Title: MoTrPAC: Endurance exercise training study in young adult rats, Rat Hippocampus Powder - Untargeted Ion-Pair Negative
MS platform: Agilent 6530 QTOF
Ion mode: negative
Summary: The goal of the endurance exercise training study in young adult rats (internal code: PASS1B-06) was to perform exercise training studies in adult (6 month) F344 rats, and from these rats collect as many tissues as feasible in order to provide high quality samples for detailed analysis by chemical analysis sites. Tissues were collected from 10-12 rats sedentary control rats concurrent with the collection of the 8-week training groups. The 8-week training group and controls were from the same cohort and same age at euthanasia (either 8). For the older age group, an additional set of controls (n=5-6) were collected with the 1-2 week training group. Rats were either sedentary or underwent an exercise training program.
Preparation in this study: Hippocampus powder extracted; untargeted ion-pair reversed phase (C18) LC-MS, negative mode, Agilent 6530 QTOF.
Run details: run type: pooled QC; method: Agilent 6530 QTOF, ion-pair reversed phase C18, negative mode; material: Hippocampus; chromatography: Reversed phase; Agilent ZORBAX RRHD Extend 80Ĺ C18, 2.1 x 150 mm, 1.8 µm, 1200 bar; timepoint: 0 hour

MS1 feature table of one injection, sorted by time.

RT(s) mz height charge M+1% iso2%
922 581.477 7.2e2 - - -
923 973.628 1.8e3 1 56 -
923 1058.605 1.4e3 - - -
923 1023.486 1.4e3 - - -
923 569.344 1.1e3 - - -
923 742.272 1.0e3 - - -
923 668.628 8.7e2 - - -
923 484.365 7.4e2 - - -
923 542.303 7.2e2 - - -
923 912.228 6.4e2 - - -
924 130.944 1.1e3 - - -
924 1075.693 1.0e3 1 64 -
924 818.202 1.0e3 - - -
924 598.370 9.8e2 - - -
924 528.312 9.6e2 - - -
924 681.371 8.9e2 - - -
924 718.414 8.8e2 - - -
924 1031.350 7.0e2 - - -
924 788.606 6.3e2 - - -
925 563.272 2.1e3 - - -
925 729.385 1.6e3 1 50 -
925 1104.685 1.4e3 1 59 -
925 733.226 1.1e3 - - -
925 915.529 1.0e3 1 66 -
925 540.329 8.4e2 - - -
925 600.411 6.3e2 - - -
925 789.613 6.2e2 - - -
925 1193.438 6.1e2 - - -
926 830.552 2.4e3 1 54 -
926 833.527 2.2e3 1 43 -
926 614.400 1.9e3 - - -
926 505.177 1.7e3 - - -
926 631.494 1.4e3 - - -
926 553.424 1.3e3 - - -
926 584.204 1.1e3 - - -
926 750.317 1.0e3 - - -
926 503.408 1.0e3 - - -
926 648.248 1.0e3 - - -
926 747.343 1.0e3 - - -
926 435.252 9.5e2 - - -
926 590.153 9.0e2 - - -
926 981.438 8.7e2 - - -
926 395.248 8.1e2 - - -
926 922.850 7.5e2 - - -
926 903.178 6.6e2 - - -
927 1178.179 2.2e3 1 52 -
927 423.173 1.8e3 - - -
927 856.568 1.4e3 1 64 -
927 904.565 1.3e3 1 42 -
927 859.541 1.3e3 - - -
927 633.352 1.3e3 - - -
927 457.402 8.4e2 - - -
927 586.340 7.4e2 - - -
927 696.406 6.6e2 - - -
927 729.591 6.3e2 - - -
927 921.847 6.2e2 - - -
928 688.419 2.0e3 - - -
928 685.443 1.8e3 - - -
928 491.240 1.7e3 - - -
928 655.470 1.7e3 1 62 -
928 907.543 1.7e3 1 44 -
928 499.227 1.5e3 - - -
928 933.557 1.1e3 - - -
928 805.628 1.1e3 1 77 48
928 509.147 1.1e3 - - -
928 255.229 9.9e2 - - -
928 630.377 8.6e2 - - -
928 506.325 7.8e2 - - -
928 587.178 7.6e2 - - -
928 992.519 7.5e2 - - -
928 930.581 7.2e2 - - -
928 508.324 6.9e2 - - -
928 581.230 6.1e2 - - -
929 984.150 1.7e3 1 50 -
929 607.496 1.5e3 - - -
929 568.317 1.2e3 - - -
929 579.193 1.1e3 - - -
929 870.559 6.3e2 - - -
930 497.189 1.7e3 - - -
930 1194.167 1.6e3 - - -
930 1094.652 1.1e3 - - -
930 918.505 8.7e2 - - -
930 1179.632 7.5e2 - - -
930 827.249 6.7e2 - - -
930 596.354 6.5e2 - - -
931 1024.209 2.1e3 1 36 -
931 1109.186 1.8e3 1 38 -
931 591.462 8.1e2 - - -
931 445.332 7.6e2 - - -
931 900.238 6.8e2 - - -
931 469.025 6.3e2 - - -
931 622.332 6.2e2 - - -
932 1031.125 1.3e3 - - -
932 481.124 8.2e2 - - -
933 606.237 2.5e3 - - -
933 691.215 2.0e3 - - -
933 776.194 1.9e3 - - -
933 664.417 1.8e3 - - -
933 861.170 1.3e3 - - -
933 518.287 1.2e3 - - -
933 1116.105 1.2e3 - - -
933 946.148 1.0e3 - - -
933 402.297 9.8e2 - - -
933 640.169 9.5e2 - - -
933 464.288 8.7e2 - - -
933 813.191 8.7e2 - - -
934 485.144 1.9e3 - - -
934 716.236 1.7e3 - - -
934 555.192 1.6e3 - - -
934 799.415 1.5e3 - - -
934 549.242 1.5e3 - - -
934 487.140 1.4e3 - - -
934 558.169 1.4e3 - - -
934 883.542 1.3e3 - - -
934 643.237 1.3e3 - - -
934 637.195 1.3e3 - - -
934 782.569 1.3e3 - - -
934 546.282 1.2e3 - - -
934 728.215 1.2e3 - - -
934 572.330 1.1e3 - - -
934 801.214 1.1e3 - - -
934 796.258 1.1e3 - - -
934 545.282 9.1e2 - - -
934 971.866 8.7e2 - - -
934 909.554 7.7e2 - - -
934 898.169 6.7e2 - - -
934 995.977 6.2e2 - - -
935 538.351 2.4e3 1 29 -
935 390.268 1.8e3 - - -
935 609.352 1.5e3 - - -
935 983.141 1.2e3 - - -
935 796.435 1.1e3 1 50 -
935 495.300 1.0e3 - - -
935 886.191 9.7e2 - - -
935 971.171 9.6e2 - - -
935 881.235 8.6e2 - - -
935 570.332 8.1e2 - - -
935 623.418 7.1e2 - - -
935 821.031 6.7e2 - - -
935 835.048 6.5e2 - - -
936 631.254 1.4e3 - - -
936 634.221 1.2e3 - - -
936 711.284 1.1e3 - - -
937 772.436 2.1e3 1 37 -
937 572.337 1.9e3 - - -
937 555.441 1.8e3 - - -
937 932.677 1.4e3 - - -
937 533.456 1.3e3 - - -
937 812.581 1.3e3 - - -
937 826.270 1.2e3 - - -
937 494.329 1.2e3 - - -
937 826.594 8.3e2 - - -
937 854.442 6.7e2 - - -
937 886.574 6.2e2 - - -
938 610.221 2.3e3 - - -
938 607.245 2.1e3 1 32 -
938 989.681 2.1e3 1 86 -
938 758.572 1.5e3 1 68 -
938 769.462 1.2e3 - - -
938 717.234 9.2e2 - - -
938 992.655 8.3e2 - - -
938 689.248 7.4e2 - - -
938 606.381 6.8e2 - - -
938 692.441 6.1e2 - - -
939 750.641 1.8e3 - - -
939 619.144 1.4e3 - - -
939 764.520 1.2e3 - - -
939 464.142 1.2e3 - - -
939 859.542 1.2e3 1 60 -
939 1081.202 1.1e3 - - -
939 921.365 1.1e3 - - -
939 836.398 1.0e3 - - -
939 530.425 9.8e2 - - -
939 996.224 9.8e2 - - -
939 1166.177 8.9e2 - - -
939 650.367 8.2e2 - - -
939 783.145 7.8e2 - - -
939 347.221 7.3e2 - - -
939 789.097 7.2e2 - - -
939 896.636 7.1e2 - - -
939 1000.392 7.0e2 - - -
939 641.463 6.7e2 - - -
940 1185.899 2.3e3 1 74 54
940 827.465 2.1e3 1 46 -
940 915.416 1.9e3 - - -
940 543.438 1.9e3 1 44 -
940 856.568 1.5e3 1 50 -
940 1132.659 1.5e3 - - -
940 911.247 1.4e3 1 34 -
940 547.277 1.3e3 - - -
940 327.196 1.2e3 - - -
940 1053.634 1.2e3 1 71 -
940 873.557 1.2e3 - - -
940 887.187 1.2e3 - - -
940 632.255 1.1e3 - - -
940 241.218 1.1e3 - - -
940 1003.367 1.1e3 - - -
940 870.581 1.1e3 - - -
940 427.195 1.1e3 - - -
940 871.584 1.0e3 - - -
